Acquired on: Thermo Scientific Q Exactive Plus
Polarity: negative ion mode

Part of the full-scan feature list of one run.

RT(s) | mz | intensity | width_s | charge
798 | 520.2657 | 1.1e5 | 3 | -
799 | 725.1577 | 7.5e5 | 3 | 1
799 | 764.1910 | 3.4e5 | 3 | 1
799 | 742.1480 | 1.6e5 | 3 | -
799 | 533.1203 | 1.0e6 | 5 | 1
799 | 339.2153 | 3.0e5 | 2 | 1
799 | 572.1310 | 2.1e5 | 4 | 1
799 | 313.2386 | 1.8e5 | 6 | 1
799 | 269.2123 | 1.1e5 | 5 | -
800 | 636.1433 | 9.3e5 | 5 | 1
800 | 540.3307 | 6.4e5 | 3 | -
800 | 614.1227 | 5.3e5 | 5 | 1
800 | 144.9234 | 4.1e5 | 17 | -
800 | 317.2122 | 3.7e5 | 3 | 1
800 | 385.1997 | 2.7e5 | 3 | 1
800 | 809.2162 | 2.1e5 | 5 | 1
800 | 587.1040 | 1.3e5 | 3 | 1
800 | 315.2541 | 1.3e5 | 3 | -
800 | 848.2528 | 8.9e4 | 5 | 1
800 | 453.1872 | 8.4e4 | 3 | -
801 | 291.1967 | 3.1e5 | 3 | 1
801 | 363.2171 | 1.1e5 | 4 | -
801 | 295.2278 | 5.9e5 | 3 | 1
801 | 789.1929 | 2.5e5 | 3 | 1
801 | 828.2052 | 1.4e5 | 3 | 1
801 | 267.1968 | 1.0e5 | 3 | -
801 | 845.2426 | 9.4e4 | 2 | 1
801 | 806.1836 | 8.8e4 | 3 | -
802 | 168.9867 | 1.4e5 | 56 | -
803 | 678.1349 | 5.3e5 | 5 | 1
803 | 651.1162 | 1.1e5 | 4 | 1
803 | 729.1320 | 1.0e5 | 4 | -
803 | 571.1392 | 9.9e4 | 2 | -
804 | 700.1556 | 9.6e5 | 5 | 1
804 | 173.9262 | 1.7e5 | 50 | -
804 | 581.0134 | 1.4e5 | 2 | -
804 | 491.3376 | 1.1e5 | 6 | 1
804 | 853.2318 | 1.0e5 | 3 | 1
804 | 583.0103 | 8.7e4 | 2 | -
804 | 212.9372 | 2.1e5 | 46 | -
